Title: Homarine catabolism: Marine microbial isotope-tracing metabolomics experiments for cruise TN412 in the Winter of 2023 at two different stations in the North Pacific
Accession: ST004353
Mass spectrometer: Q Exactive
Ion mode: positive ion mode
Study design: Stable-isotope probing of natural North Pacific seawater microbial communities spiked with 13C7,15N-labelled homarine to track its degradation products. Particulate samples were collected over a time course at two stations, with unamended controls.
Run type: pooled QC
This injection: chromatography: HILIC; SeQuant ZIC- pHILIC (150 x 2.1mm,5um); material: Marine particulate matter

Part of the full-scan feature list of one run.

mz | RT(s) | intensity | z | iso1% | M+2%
297.082 | 2 | 1.4e5 | - | - | -
137.096 | 2 | 5.1e4 | - | - | -
89.060 | 3 | 4.0e5 | - | - | -
83.086 | 3 | 3.5e5 | - | - | -
139.112 | 3 | 3.1e5 | - | - | -
109.102 | 3 | 3.0e5 | - | - | -
135.117 | 3 | 2.7e5 | - | - | -
107.086 | 3 | 2.7e5 | - | - | -
153.055 | 3 | 2.6e5 | - | - | -
371.101 | 3 | 2.5e5 | 1 | 26 | 21
149.023 | 3 | 2.5e5 | - | - | -
123.044 | 3 | 2.4e5 | - | - | -
93.070 | 3 | 2.0e5 | - | - | -
169.122 | 3 | 1.8e5 | - | - | -
137.133 | 3 | 1.8e5 | - | - | -
151.112 | 3 | 1.7e5 | - | - | -
136.022 | 3 | 1.7e5 | - | - | -
153.127 | 3 | 1.5e5 | - | - | -
145.122 | 3 | 1.4e5 | - | - | -
123.117 | 3 | 1.3e5 | - | - | -
137.060 | 3 | 1.3e5 | - | - | -
127.112 | 3 | 1.3e5 | - | - | -
208.043 | 3 | 1.1e5 | - | - | -
111.117 | 3 | 1.0e5 | - | - | -
97.102 | 3 | 1.0e5 | - | - | -
155.107 | 3 | 9.7e4 | - | - | -
186.022 | 3 | 9.6e4 | - | - | -
184.043 | 3 | 8.8e4 | - | - | -
149.096 | 3 | 8.1e4 | - | - | -
167.107 | 3 | 7.4e4 | - | - | -
214.906 | 3 | 7.4e4 | - | - | -
213.278 | 3 | 7.4e4 | - | - | -
157.122 | 3 | 6.8e4 | - | - | -
224.063 | 3 | 6.5e4 | - | - | -
230.085 | 3 | 5.9e4 | - | - | -
161.096 | 3 | 5.7e4 | - | - | -
165.091 | 3 | 5.1e4 | - | - | -
198.185 | 3 | 5.1e4 | - | - | -
170.027 | 4 | 1.2e5 | - | - | -
71.086 | 4 | 9.2e4 | - | - | -
86.061 | 6 | 3.8e5 | - | - | -
113.071 | 6 | 3.2e5 | - | - | -
228.069 | 6 | 2.5e5 | - | - | -
75.056 | 6 | 1.1e5 | - | - | -
94.066 | 7 | 3.1e5 | - | - | -
86.097 | 7 | 1.8e5 | - | - | -
80.050 | 7 | 1.8e5 | - | - | -
236.072 | 7 | 1.6e5 | - | - | -
68.050 | 7 | 1.4e5 | - | - | -
90.092 | 8 | 4.3e5 | - | - | -
438.193 | 8 | 3.9e5 | - | - | -
253.924 | 8 | 3.9e5 | - | - | -
698.795 | 8 | 2.9e5 | - | - | -
758.820 | 8 | 2.7e5 | - | - | -
420.867 | 8 | 2.1e5 | - | - | -
73.079 | 8 | 2.0e5 | - | - | -
663.847 | 8 | 1.9e5 | - | - | -
527.886 | 8 | 1.8e5 | - | - | -
134.118 | 8 | 1.6e5 | - | - | -
760.792 | 8 | 1.6e5 | - | - | -
581.838 | 8 | 1.5e5 | - | - | -
142.123 | 8 | 1.1e5 | - | - | -
60.082 | 8 | 9.6e4 | - | - | -
674.839 | 9 | 4.3e5 | - | - | -
114.105 | 9 | 1.2e5 | - | - | -
320.905 | 9 | 9.5e4 | - | - | -
789.821 | 9 | 9.1e4 | - | - | -
123.826 | 9 | 8.9e4 | - | - | -
75.094 | 10 | 1.8e5 | - | - | -
720.775 | 10 | 1.7e5 | - | - | -
213.931 | 10 | 1.4e5 | - | - | -
446.829 | 10 | 1.2e5 | - | - | -
170.950 | 10 | 1.1e5 | - | - | -
319.895 | 11 | 4.3e5 | - | - | -
658.775 | 11 | 3.2e5 | - | - | -
341.886 | 11 | 2.3e5 | - | - | -
862.812 | 11 | 2.0e5 | - | - | -
359.888 | 11 | 2.0e5 | - | - | -
705.840 | 11 | 1.4e5 | - | - | -
853.793 | 11 | 1.4e5 | - | - | -
342.887 | 11 | 1.4e5 | - | - | -
452.172 | 11 | 1.3e5 | - | - | -
89.108 | 11 | 1.3e5 | - | - | -
144.138 | 11 | 1.0e5 | - | - | -
119.069 | 11 | 9.8e4 | - | - | -
822.794 | 12 | 3.3e5 | - | - | -
539.847 | 12 | 1.2e5 | - | - | -
884.795 | 13 | 3.2e5 | - | - | -
107.967 | 13 | 1.6e5 | - | - | -
398.885 | 13 | 1.4e5 | - | - | -
425.859 | 13 | 1.3e5 | - | - | -
520.355 | 13 | 1.1e5 | - | - | -
147.959 | 13 | 9.6e4 | - | - | -
197.129 | 13 | 9.4e4 | - | - | -
115.095 | 13 | 8.9e4 | - | - | -
236.922 | 14 | 3.3e5 | - | - | -
442.901 | 14 | 3.2e5 | - | - | -
636.794 | 14 | 2.8e5 | - | - | -
297.922 | 14 | 1.6e5 | - | - | -
487.867 | 14 | 1.3e5 | - | - | -
633.849 | 14 | 1.2e5 | - | - | -
104.009 | 14 | 9.6e4 | - | - | -
105.043 | 15 | 2.1e5 | - | - | -
354.896 | 15 | 1.5e5 | - | - | -
94.546 | 15 | 1.4e5 | - | - | -
623.829 | 15 | 1.3e5 | - | - | -
149.023 | 15 | 9.3e4 | - | - | -
276.915 | 16 | 2.4e5 | - | - | -
780.801 | 16 | 1.3e5 | - | - | -
108.081 | 16 | 1.2e5 | - | - | -
833.784 | 16 | 9.8e4 | - | - | -
804.757 | 17 | 1.4e5 | - | - | -
128.574 | 17 | 9.4e4 | - | - | -
665.821 | 18 | 1.0e5 | - | - | -
488.869 | 18 | 8.3e4 | - | - | -
400.916 | 18 | 8.0e4 | - | - | -
66.035 | 18 | 7.8e4 | - | - | -
391.284 | 18 | 7.4e4 | - | - | -
169.980 | 18 | 2.5e5 | - | - | -
811.802 | 18 | 1.8e5 | - | - | -
294.873 | 18 | 7.8e4 | - | - | -
553.814 | 18 | 5.9e4 | - | - | -
782.775 | 19 | 1.3e5 | - | - | -
407.114 | 19 | 1.1e5 | - | - | -
209.973 | 19 | 1.1e5 | - | - | -
403.887 | 19 | 9.4e4 | - | - | -
707.811 | 19 | 9.4e4 | - | - | -
826.738 | 19 | 8.9e4 | - | - | -
742.757 | 19 | 7.7e4 | - | - | -
187.945 | 19 | 7.3e4 | - | - | -
465.852 | 19 | 7.0e4 | - | - | -
99.100 | 19 | 6.3e4 | - | - | -
382.130 | 20 | 2.0e5 | - | - | -
169.950 | 20 | 1.6e5 | - | - | -
136.022 | 20 | 9.2e4 | - | - | -
60.065 | 20 | 8.1e4 | - | - | -
428.276 | 21 | 1.8e5 | - | - | -
465.886 | 21 | 1.1e5 | - | - | -
747.831 | 21 | 9.4e4 | - | - | -
167.155 | 21 | 7.2e4 | - | - | -
204.913 | 21 | 6.5e4 | - | - | -
103.087 | 22 | 1.1e5 | - | - | -
382.879 | 22 | 9.5e4 | - | - | -
68.050 | 22 | 8.0e4 | - | - | -
408.146 | 25 | 1.0e5 | - | - | -
106.972 | 26 | 1.1e5 | - | - | -
520.355 | 26 | 8.8e4 | - | - | -
844.775 | 26 | 8.2e4 | - | - | -
480.204 | 26 | 7.5e4 | - | - | -
91.030 | 27 | 1.2e5 | - | - | -
864.784 | 27 | 6.2e4 | - | - | -
112.087 | 28 | 3.2e5 | - | - | -
101.071 | 28 | 2.6e5 | - | - | -
398.886 | 28 | 9.2e4 | - | - | -
84.064 | 28 | 8.4e4 | - | - | -
466.887 | 28 | 8.1e4 | - | - | -
102.067 | 28 | 7.6e4 | - | - | -
165.114 | 28 | 7.5e4 | - | - | -
188.942 | 28 | 7.2e4 | - | - | -
363.088 | 29 | 1.6e5 | - | - | -
129.335 | 29 | 9.5e4 | - | - | -
252.025 | 29 | 9.4e4 | - | - | -
144.928 | 29 | 9.2e4 | - | - | -
186.912 | 29 | 6.4e4 | - | - | -
122.097 | 29 | 5.9e4 | - | - | -
362.023 | 30 | 1.2e5 | - | - | -
448.852 | 30 | 7.3e4 | - | - | -
113.118 | 30 | 7.2e4 | - | - | -
484.899 | 30 | 5.2e4 | - | - | -
465.852 | 31 | 5.8e4 | - | - | -
367.094 | 33 | 3.3e5 | - | - | -
129.031 | 33 | 7.8e4 | - | - | -
435.182 | 34 | 1.3e5 | - | - | -
612.839 | 34 | 7.4e4 | - | - | -
123.825 | 34 | 5.6e4 | - | - | -
362.093 | 37 | 1.3e5 | - | - | -
332.869 | 37 | 8.2e4 | - | - | -
236.072 | 37 | 6.1e4 | - | - | -
202.922 | 37 | 6.0e4 | - | - | -
193.095 | 37 | 4.9e4 | - | - | -
87.092 | 37 | 4.2e5 | - | - | -
358.234 | 39 | 6.5e4 | - | - | -
296.928 | 39 | 6.4e4 | - | - | -
286.117 | 40 | 6.2e4 | - | - | -
290.269 | 40 | 5.3e4 | - | - | -
96.089 | 41 | 3.3e5 | - | - | -
695.850 | 41 | 7.1e4 | - | - | -
484.899 | 41 | 6.2e4 | - | - | -
87.092 | 42 | 4.0e5 | - | - | -
294.874 | 43 | 5.4e4 | - | - | -
424.850 | 43 | 4.9e4 | - | - | -
339.265 | 44 | 2.5e5 | - | - | -
93.041 | 44 | 8.4e4 | - | - | -
400.916 | 44 | 8.2e4 | - | - | -
112.421 | 44 | 5.9e4 | - | - | -
94.546 | 46 | 1.1e5 | - | - | -
252.025 | 46 | 8.3e4 | - | - | -
161.096 | 47 | 4.9e4 | - | - | -
82.538 | 48 | 9.0e4 | - | - | -
80.949 | 48 | 8.0e4 | - | - | -
115.087 | 48 | 6.1e4 | - | - | -
232.120 | 48 | 5.5e4 | - | - | -
429.279 | 48 | 5.3e4 | - | - | -
129.031 | 49 | 6.0e4 | - | - | -
381.905 | 49 | 5.5e4 | - | - | -
403.886 | 49 | 5.4e4 | - | - | -
335.978 | 50 | 6.4e4 | - | - | -
407.150 | 50 | 5.6e4 | - | - | -
124.087 | 52 | 3.8e5 | - | - | -
340.268 | 52 | 6.1e4 | - | - | -
97.992 | 52 | 4.8e4 | - | - | -
210.059 | 52 | 7.7e4 | - | - | -
309.041 | 53 | 4.2e5 | - | - | -
81.045 | 53 | 1.4e5 | - | - | -
110.072 | 53 | 1.4e5 | - | - | -
212.074 | 55 | 6.4e4 | - | - | -
112.050 | 55 | 5.2e4 | - | - | -
294.952 | 56 | 2.4e5 | - | - | -
402.016 | 56 | 5.5e4 | - | - | -
68.050 | 56 | 5.4e4 | - | - | -
139.098 | 58 | 6.8e4 | - | - | -
138.066 | 58 | 6.3e4 | - | - | -
294.874 | 61 | 4.8e4 | - | - | -
212.033 | 63 | 1.4e5 | - | - | -
98.097 | 64 | 2.9e5 | - | - | -
95.025 | 64 | 1.4e5 | - | - | -
257.153 | 64 | 7.2e4 | - | - | -
198.185 | 64 | 5.9e4 | - | - | -
332.869 | 68 | 5.7e4 | - | - | -
119.082 | 69 | 5.7e4 | - | - | -
122.097 | 70 | 5.5e4 | - | - | -
102.067 | 74 | 1.7e5 | - | - | -
103.087 | 74 | 1.5e5 | - | - | -
89.072 | 74 | 1.3e5 | - | - | -
115.087 | 74 | 1.1e5 | - | - | -
139.098 | 74 | 1.1e5 | - | - | -
334.944 | 74 | 1.1e5 | - | - | -
125.082 | 75 | 1.9e5 | - | - | -
87.056 | 75 | 1.6e5 | - | - | -
140.082 | 75 | 2.3e5 | - | - | -
122.071 | 75 | 1.8e5 | - | - | -
75.056 | 75 | 1.5e5 | - | - | -
137.082 | 75 | 1.5e5 | - | - | -
154.098 | 75 | 1.1e5 | - | - | -
136.087 | 75 | 1.1e5 | - | - | -
128.082 | 75 | 1.0e5 | - | - | -
152.082 | 75 | 7.1e4 | - | - | -
138.103 | 75 | 6.6e4 | - | - | -
126.066 | 75 | 5.4e4 | - | - | -
69.045 | 75 | 5.1e4 | - | - | -
293.191 | 76 | 1.5e5 | - | - | -
573.252 | 76 | 1.0e5 | - | - | -
596.328 | 76 | 6.5e4 | - | - | -
111.805 | 76 | 5.7e4 | - | - | -
114.066 | 76 | 4.9e4 | - | - | -
758.822 | 77 | 4.9e4 | - | - | -
460.271 | 78 | 2.6e5 | 1 | 36 | -
392.192 | 79 | 1.4e5 | - | - | -
442.338 | 79 | 8.6e4 | - | - | -
415.211 | 79 | 6.2e4 | - | - | -
485.359 | 80 | 1.1e5 | - | - | -
372.275 | 83 | 1.5e5 | - | - | -
408.223 | 83 | 6.7e4 | - | - | -
151.098 | 84 | 8.5e4 | - | - | -
445.234 | 84 | 5.9e4 | - | - | -
340.285 | 84 | 5.1e4 | - | - | -
354.285 | 85 | 1.4e5 | - | - | -
364.197 | 85 | 6.6e4 | - | - | -
406.295 | 85 | 9.3e4 | - | - | -
381.283 | 85 | 9.0e4 | - | - | -
338.269 | 85 | 8.3e4 | - | - | -
362.269 | 85 | 8.0e4 | - | - | -
297.206 | 85 | 6.8e4 | - | - | -
301.216 | 85 | 5.6e4 | - | - | -
367.269 | 85 | 5.2e4 | - | - | -
364.285 | 85 | 4.9e4 | - | - | -
404.280 | 85 | 4.9e4 | - | - | -
312.253 | 86 | 1.9e5 | - | - | -
325.238 | 86 | 1.7e5 | 1 | 35 | -
325.126 | 86 | 1.4e5 | - | - | -
376.249 | 86 | 1.2e5 | - | - | -
307.227 | 86 | 9.7e4 | - | - | -
342.264 | 86 | 9.0e4 | - | - | -
388.184 | 86 | 7.7e4 | - | - | -
316.200 | 86 | 6.1e4 | - | - | -
416.228 | 86 | 5.8e4 | - | - | -
335.222 | 86 | 5.2e4 | - | - | -
404.207 | 87 | 2.8e5 | 1 | 31 | 17
514.286 | 87 | 2.6e5 | 1 | 31 | -
348.202 | 87 | 2.6e5 | - | - | -
336.253 | 87 | 1.3e5 | 1 | 30 | -
384.296 | 87 | 1.0e5 | - | - | -
105.070 | 87 | 8.6e4 | - | - | -
371.299 | 87 | 8.0e4 | - | - | -
586.307 | 87 | 7.8e4 | - | - | -
279.196 | 87 | 4.9e4 | - | - | -
380.280 | 88 | 3.4e5 | - | - | -
310.238 | 88 | 1.5e5 | - | - | -
291.195 | 88 | 9.5e4 | - | - | -
289.180 | 88 | 9.3e4 | - | - | -
313.177 | 88 | 9.2e4 | - | - | -
355.188 | 88 | 7.3e4 | - | - | -
382.296 | 88 | 6.8e4 | - | - | -
364.213 | 88 | 5.4e4 | - | - | -
340.248 | 88 | 5.1e4 | - | - | -
339.253 | 89 | 3.9e5 | - | - | -
378.264 | 89 | 3.1e5 | 1 | 27 | -
387.180 | 89 | 3.0e5 | - | - | -
263.164 | 89 | 3.0e5 | 1 | 18 | -
315.196 | 89 | 2.4e5 | - | - | -
333.206 | 89 | 2.1e5 | 1 | 22 | -
384.311 | 89 | 1.7e5 | 1 | 32 | -
317.211 | 89 | 1.6e5 | - | - | -
251.201 | 89 | 1.6e5 | - | - | -
269.211 | 89 | 1.5e5 | - | - | -
308.222 | 89 | 1.5e5 | - | - | -
354.099 | 89 | 1.3e5 | - | - | -
344.243 | 89 | 1.3e5 | - | - | -
273.185 | 89 | 1.3e5 | - | - | -
249.185 | 89 | 1.1e5 | - | - | -
358.295 | 89 | 6.9e4 | - | - | -
395.262 | 89 | 6.3e4 | - | - | -
313.257 | 89 | 5.4e4 | - | - | -
112.051 | 89 | 5.1e4 | - | - | -
316.212 | 90 | 3.7e5 | - | - | -
309.227 | 90 | 1.7e5 | - | - | -
299.201 | 90 | 1.5e5 | - | - | -
331.191 | 90 | 1.4e5 | - | - | -
267.196 | 90 | 1.2e5 | - | - | -
275.201 | 90 | 1.2e5 | 1 | 27 | -
409.162 | 90 | 6.3e4 | - | - | -
249.149 | 90 | 5.1e4 | - | - | -
370.296 | 91 | 2.6e5 | - | - | -
396.275 | 91 | 1.9e5 | - | - | -
352.248 | 91 | 1.8e5 | 1 | 28 | -
265.180 | 91 | 1.3e5 | - | - | -
331.209 | 91 | 8.0e4 | - | - | -
277.180 | 91 | 7.0e4 | - | - | -
350.232 | 91 | 5.5e4 | - | - | -
221.672 | 91 | 5.3e4 | - | - | -
394.259 | 92 | 2.3e5 | - | - | -
321.243 | 92 | 1.5e5 | - | - | -
259.148 | 92 | 1.5e5 | - | - | -
354.264 | 92 | 1.3e5 | 1 | 28 | -
368.243 | 92 | 9.8e4 | - | - | -
340.257 | 92 | 9.3e4 | - | - | -
309.206 | 92 | 9.2e4 | - | - | -
337.237 | 92 | 9.0e4 | - | - | -
296.243 | 92 | 8.0e4 | - | - | -
421.258 | 92 | 7.9e4 | - | - | -
245.154 | 92 | 7.8e4 | - | - | -
379.186 | 92 | 7.3e4 | - | - | -
326.254 | 92 | 7.0e4 | - | - | -
408.239 | 92 | 5.9e4 | - | - | -
287.163 | 92 | 5.7e4 | - | - | -
60.065 | 92 | 5.4e4 | - | - | -
324.202 | 92 | 5.1e4 | - | - | -
366.227 | 92 | 4.9e4 | - | - | -
357.204 | 93 | 1.6e5 | - | - | -
330.264 | 93 | 1.1e5 | - | - | -
158.154 | 93 | 1.0e5 | - | - | -
392.243 | 93 | 8.9e4 | - | - | -
324.238 | 93 | 7.3e4 | - | - | -
300.203 | 93 | 6.2e4 | - | - | -
318.300 | 93 | 5.7e4 | - | - | -
147.081 | 93 | 5.0e4 | - | - | -
96.089 | 94 | 3.4e5 | - | - | -
356.280 | 94 | 1.3e5 | 1 | 32 | -
400.306 | 94 | 7.3e4 | - | - | -
302.233 | 94 | 6.9e4 | - | - | -
358.259 | 94 | 6.8e4 | - | - | -
258.054 | 94 | 5.9e4 | - | - | -
424.306 | 94 | 5.1e4 | - | - | -
350.218 | 95 | 3.1e5 | - | - | -
410.202 | 95 | 1.4e5 | - | - | -
328.249 | 95 | 1.0e5 | - | - | -
373.199 | 95 | 9.2e4 | - | - | -
166.975 | 95 | 8.9e4 | - | - | -
287.149 | 95 | 8.5e4 | - | - | -
307.190 | 95 | 5.6e4 | - | - | -
131.086 | 95 | 5.3e4 | - | - | -
314.233 | 95 | 4.8e4 | - | - | -
98.985 | 95 | 2.4e5 | - | - | -
293.211 | 95 | 1.4e5 | 1 | 28 | -
256.167 | 95 | 7.8e4 | - | - | -
295.066 | 95 | 6.6e4 | - | - | -
217.107 | 95 | 6.0e4 | - | - | -
102.034 | 95 | 5.3e4 | - | - | -
233.092 | 95 | 5.2e4 | - | - | -
397.278 | 95 | 4.8e4 | - | - | -
211.110 | 96 | 1.1e5 | - | - | -
349.201 | 96 | 7.8e4 | - | - | -
255.074 | 96 | 7.7e4 | - | - | -
496.275 | 96 | 6.5e4 | - | - | -
140.011 | 96 | 5.0e4 | - | - | -
271.115 | 97 | 2.6e5 | - | - | -
91.055 | 97 | 2.6e5 | - | - | -
221.170 | 97 | 1.4e5 | - | - | -
326.233 | 97 | 1.1e5 | - | - | -
251.186 | 97 | 1.1e5 | - | - | -
